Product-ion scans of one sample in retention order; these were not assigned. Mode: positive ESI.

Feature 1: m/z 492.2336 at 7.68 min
**dominant (>30%)** 449.192 492.234
**intermediate (5-30%)** 81.067 107.082 135.113 177.159 431.185

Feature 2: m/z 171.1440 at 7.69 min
**dominant (>30%)** 72.042 89.068 171.144
**intermediate (5-30%)** 55.053 83.083
**minor (<5%)** 75.884 77.943 84.042 108.885 137.015

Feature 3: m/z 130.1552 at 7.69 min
**dominant (>30%)** 87.001 88.109 130.155
**intermediate (5-30%)** 57.068 74.094 77.996 113.960
**minor (<5%)** 72.079 74.021 76.999 84.078 86.003 86.094 96.007

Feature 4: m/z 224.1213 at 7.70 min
**dominant (>30%)** 93.067 113.960 141.954 159.964 165.050 224.121
**intermediate (5-30%)** 56.941 58.064 60.079 72.935 79.052 91.051 97.966 119.046 121.061 131.970 155.970 177.951 200.966
**minor (<5%)** 53.037 73.062 74.950 84.935 88.929 90.945 95.046 96.935 102.945 103.051 105.041 114.944 118.939 132.954 137.960 156.978 159.943

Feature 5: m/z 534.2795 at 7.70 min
**dominant (>30%)** 104.104
**intermediate (5-30%)** 86.094 475.208 534.279
**minor (<5%)** 60.079 71.071 263.228

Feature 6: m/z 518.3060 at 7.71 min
**dominant (>30%)** 104.104 459.233 518.310
**intermediate (5-30%)** 57.068 71.071 85.098 86.094 146.977 313.263
**minor (<5%)** 59.049 71.083 80.990 109.098 160.157 423.928

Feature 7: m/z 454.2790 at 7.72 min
**dominant (>30%)** 313.264
**intermediate (5-30%)** 57.068 62.058 69.068 71.083 85.098 95.082 98.981 109.098 282.270 393.228 436.266
**minor (<5%)** 55.053 57.032 67.052 81.068 83.083 97.098 155.006 209.239 216.056 454.279

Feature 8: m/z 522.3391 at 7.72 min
**dominant (>30%)** 184.068
**intermediate (5-30%)** 60.079 86.094 124.996
**minor (<5%)** 71.071 98.981 104.104 165.086 441.321 522.336

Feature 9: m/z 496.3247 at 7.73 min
**dominant (>30%)** 86.094 104.104 184.068 496.324
**intermediate (5-30%)** 60.079 71.071 124.996 478.314
**minor (<5%)** 57.068 71.083 98.981

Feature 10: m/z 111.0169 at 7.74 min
**dominant (>30%)** 88.001 97.007
**intermediate (5-30%)** 69.043 70.063 78.997 88.999 93.042
**minor (<5%)** 83.058 98.004

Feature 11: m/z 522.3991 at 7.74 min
**dominant (>30%)** 86.094 184.068
**intermediate (5-30%)** 60.079 124.996 165.086 441.321
**minor (<5%)** 69.068 71.071 81.067 98.981 104.104

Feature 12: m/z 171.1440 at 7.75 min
**dominant (>30%)** 72.042 89.068 171.144
**intermediate (5-30%)** 55.053 83.083
**minor (<5%)** 67.914 143.080 148.971

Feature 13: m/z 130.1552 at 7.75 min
**dominant (>30%)** 87.001 88.109 130.155
**intermediate (5-30%)** 57.068 74.094 77.996 113.960
**minor (<5%)** 70.063 72.935 74.021 84.078 86.003 86.094 96.006

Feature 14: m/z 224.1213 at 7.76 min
**dominant (>30%)** 93.067 113.960 141.954 159.964 165.049 224.121
**intermediate (5-30%)** 56.941 58.064 60.079 72.935 79.052 91.051 97.966 119.046 121.061 131.970 155.970 177.951 182.980 200.966
**minor (<5%)** 53.037 74.951 77.036 84.935 90.945 95.046 96.935 105.042 114.945 118.939 130.962 137.960 148.972 154.985 156.977 178.985

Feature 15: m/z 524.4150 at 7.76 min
**dominant (>30%)** 165.086 443.338
**intermediate (5-30%)** 69.068 81.067 95.082 109.098 137.128 149.091 177.086 191.100 203.101 205.116 425.328
**minor (<5%)** 57.068 67.052 107.927 137.091 432.077 453.445

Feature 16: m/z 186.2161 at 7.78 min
**dominant (>30%)** 186.216
**intermediate (5-30%)** 57.068 74.094 100.964 116.948 116.968 117.956 118.964 119.971 130.155 134.958
**minor (<5%)** 59.939 60.936 75.933 84.043 114.952 115.950 116.958 117.976 118.972 144.953 145.949 162.963 163.959

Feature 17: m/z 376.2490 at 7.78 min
**dominant (>30%)** 151.071 376.248
**intermediate (5-30%)** 95.082 122.069 123.076 150.063 152.079 187.106 189.085 191.101 330.245 358.238
**minor (<5%)** 67.052 81.067 107.046 135.076 164.078 173.091 175.070 175.106 177.086

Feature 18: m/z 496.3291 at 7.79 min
**dominant (>30%)** 57.068 86.094 104.104 124.996 184.068 299.249 496.323
**intermediate (5-30%)** 57.032 60.079 67.052 69.068 71.071 71.083 81.067 83.083 85.098 95.083 97.098 109.098 123.113 225.213 243.225 317.258 478.312
**minor (<5%)** 78.937 164.186 165.140 220.201 351.989

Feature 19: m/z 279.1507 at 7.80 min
**dominant (>30%)** 149.019
**intermediate (5-30%)** 57.068 201.040 219.050
**minor (<5%)** 121.024 173.046 205.079

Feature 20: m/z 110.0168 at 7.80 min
**dominant (>30%)** 87.001
**intermediate (5-30%)** 77.996 96.006

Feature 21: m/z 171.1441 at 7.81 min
**dominant (>30%)** 72.042 89.068 171.144
**intermediate (5-30%)** 55.053 83.083

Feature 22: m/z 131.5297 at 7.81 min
**dominant (>30%)** 86.094 88.002 97.007
**intermediate (5-30%)** 78.996 115.960 116.968
**minor (<5%)** 60.043 69.068 72.078 77.996 87.001 89.112 100.011 106.011

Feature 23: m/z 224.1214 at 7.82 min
**dominant (>30%)** 93.067 113.960 141.954 159.964 165.049 224.121
**intermediate (5-30%)** 56.941 58.064 60.079 72.935 79.052 91.051 97.966 119.045 121.061 131.970 155.970 156.978 177.951 200.966
**minor (<5%)** 73.062 90.945 95.046 96.935 100.929 102.945 103.051 105.042 114.945 118.939 130.962 137.960 159.942 182.980

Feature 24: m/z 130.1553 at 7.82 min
**dominant (>30%)** 87.001 88.109 130.155
**intermediate (5-30%)** 57.068 74.094 77.996 113.960
**minor (<5%)** 72.935 74.021 76.998 86.004 86.094 96.007 113.967

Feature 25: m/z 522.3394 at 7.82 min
**dominant (>30%)** 86.094 104.104 184.068 522.339
**intermediate (5-30%)** 60.079 71.071 124.996 504.327
**minor (<5%)** 55.053 69.068 81.067 95.082

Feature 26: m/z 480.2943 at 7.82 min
**dominant (>30%)** 62.058 339.279
**intermediate (5-30%)** 55.053 57.068 67.052 69.068 79.052 81.067 83.083 95.082 104.104 109.098 165.086 216.055 308.286 462.284
**minor (<5%)** 67.056 155.005 161.955

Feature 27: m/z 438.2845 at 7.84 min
**dominant (>30%)** 266.276 284.286 420.274 438.284
**intermediate (5-30%)** 55.053 69.068 84.078 98.981 155.006
**minor (<5%)** 56.048 57.068 58.064 62.058 67.052 70.063 81.067 83.083 95.083 97.098 98.094 142.023 364.249 395.244

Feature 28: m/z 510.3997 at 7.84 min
**dominant (>30%)** 149.092
**intermediate (5-30%)** 95.083 151.071 191.101 411.350 429.322
**minor (<5%)** 69.068 81.067 83.083 109.098 121.097 141.123 163.106 177.086 189.121 191.084 199.168 205.116 299.352 380.061

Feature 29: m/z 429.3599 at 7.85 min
**dominant (>30%)** 149.092
**intermediate (5-30%)** 81.067 95.083 151.071 177.085 191.100 205.116
**minor (<5%)** 57.068 67.052 69.068 83.083 93.067 105.067 109.098 119.082 121.097 135.077 163.107 189.122

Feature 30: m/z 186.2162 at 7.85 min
**dominant (>30%)** 186.216
**intermediate (5-30%)** 57.068 74.094 100.964 116.948 117.955 118.964 119.972 130.155
**minor (<5%)** 53.940 55.078 59.939 60.936 81.067 115.950 116.969 117.976 133.961 134.958 135.965 141.979 162.963 163.961

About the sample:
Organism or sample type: Mus musculus
Instrument: Q Exactive
Data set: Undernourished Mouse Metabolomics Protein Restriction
